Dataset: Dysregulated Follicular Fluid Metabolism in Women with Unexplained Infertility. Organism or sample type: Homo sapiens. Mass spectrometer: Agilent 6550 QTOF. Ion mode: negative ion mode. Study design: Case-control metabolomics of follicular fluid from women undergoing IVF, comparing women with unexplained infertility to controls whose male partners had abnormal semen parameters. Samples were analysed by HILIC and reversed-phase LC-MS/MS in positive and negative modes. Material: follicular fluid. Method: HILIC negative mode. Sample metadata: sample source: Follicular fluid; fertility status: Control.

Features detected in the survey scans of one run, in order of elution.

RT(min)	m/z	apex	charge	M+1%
18.45	781.013	6.7e2	-	-
18.45	947.014	5.6e2	-	-
18.45	955.016	5.1e2	-	-
18.45	496.995	4.6e2	-	-
18.49	318.055	1.0e3	-	-
18.49	419.118	9.4e2	-	-
18.49	783.007	7.8e2	-	-
18.49	769.000	7.8e2	-	-
18.49	360.129	7.3e2	-	-
18.49	919.010	6.5e2	-	-
18.49	711.096	5.6e2	-	-
18.49	215.005	5.3e2	-	-
18.49	530.988	4.8e2	-	-
18.53	794.528	6.9e2	-	-
18.53	242.982	6.2e2	-	-
18.53	887.005	5.9e2	-	-
18.56	358.085	9.1e2	-	-
18.56	255.043	8.5e2	-	-
18.56	685.003	8.1e2	-	-
18.56	773.004	7.8e2	-	-
18.56	670.998	6.8e2	-	-
18.56	903.011	6.8e2	-	-
18.56	747.007	6.8e2	-	-
18.56	845.014	6.8e2	-	-
18.56	607.006	6.7e2	-	-
18.56	703.479	6.4e2	-	-
18.56	965.017	5.9e2	-	-
18.56	893.007	5.5e2	-	-
18.56	266.982	4.8e2	-	-
18.61	443.163	1.1e3	-	-
18.61	737.001	8.7e2	-	-
18.61	617.041	8.2e2	-	-
18.61	689.002	7.3e2	-	-
18.61	779.008	7.0e2	-	-
18.61	624.994	6.9e2	-	-
18.61	686.994	6.9e2	-	-
18.61	678.988	6.4e2	-	-
18.61	977.014	6.2e2	-	-
18.61	909.023	5.7e2	-	-
18.61	177.038	5.1e2	-	-
18.61	404.132	5.0e2	-	-
18.65	767.009	8.1e2	-	-
18.65	325.040	7.9e2	-	-
18.65	739.005	7.5e2	-	-
18.65	573.237	7.4e2	-	-
18.65	642.990	7.3e2	-	-
18.65	867.010	7.2e2	-	-
18.65	775.001	7.1e2	-	-
18.65	951.013	6.9e2	-	-
18.65	889.015	6.8e2	-	-
18.65	957.012	5.9e2	-	-
18.65	526.982	5.8e2	-	-
18.65	429.186	5.7e2	-	-
18.65	639.007	5.7e2	-	-
18.65	173.042	5.3e2	-	-
18.65	537.008	4.8e2	-	-
18.65	553.001	4.6e2	-	-
18.66	817.011	8.4e2	-	-
18.66	401.071	7.8e2	-	-
18.66	715.007	7.2e2	-	-
18.66	421.301	6.8e2	-	-
18.66	144.966	6.5e2	-	-
18.66	556.994	5.1e2	-	-
18.70	797.003	7.7e2	-	-
18.70	851.007	7.5e2	-	-
18.70	752.995	6.2e2	-	-
18.70	901.004	5.9e2	-	-
18.70	823.015	5.9e2	-	-
18.70	939.004	5.9e2	-	-
18.70	911.015	5.7e2	-	-
18.75	251.032	1.6e3	-	-
18.75	128.996	1.0e3	-	-
18.75	414.105	9.0e2	-	-
18.75	869.005	7.8e2	-	-
18.75	384.130	7.7e2	-	-
18.75	699.002	7.4e2	-	-
18.75	827.014	7.3e2	-	-
18.75	332.084	7.1e2	-	-
18.75	656.999	7.1e2	-	-
18.75	680.999	6.9e2	-	-
18.75	847.009	6.9e2	-	-
18.75	546.985	6.8e2	-	-
18.75	710.997	6.8e2	-	-
18.75	871.003	6.8e2	-	-
18.75	795.001	6.6e2	-	-
18.75	881.014	6.6e2	-	-
18.75	861.017	6.3e2	-	-
18.75	804.994	5.6e2	-	-
18.75	530.992	5.4e2	-	-
18.80	307.030	1.6e3	-	-
18.80	409.264	8.4e2	-	-
18.80	855.002	8.1e2	-	-
18.80	731.511	7.1e2	-	-
18.80	153.015	7.1e2	-	-
18.80	510.999	6.4e2	-	-
18.80	676.999	6.0e2	-	-
18.80	811.368	5.5e2	-	-
18.80	516.206	5.0e2	-	-
18.80	875.048	4.8e2	-	-
18.80	981.026	4.7e2	-	-
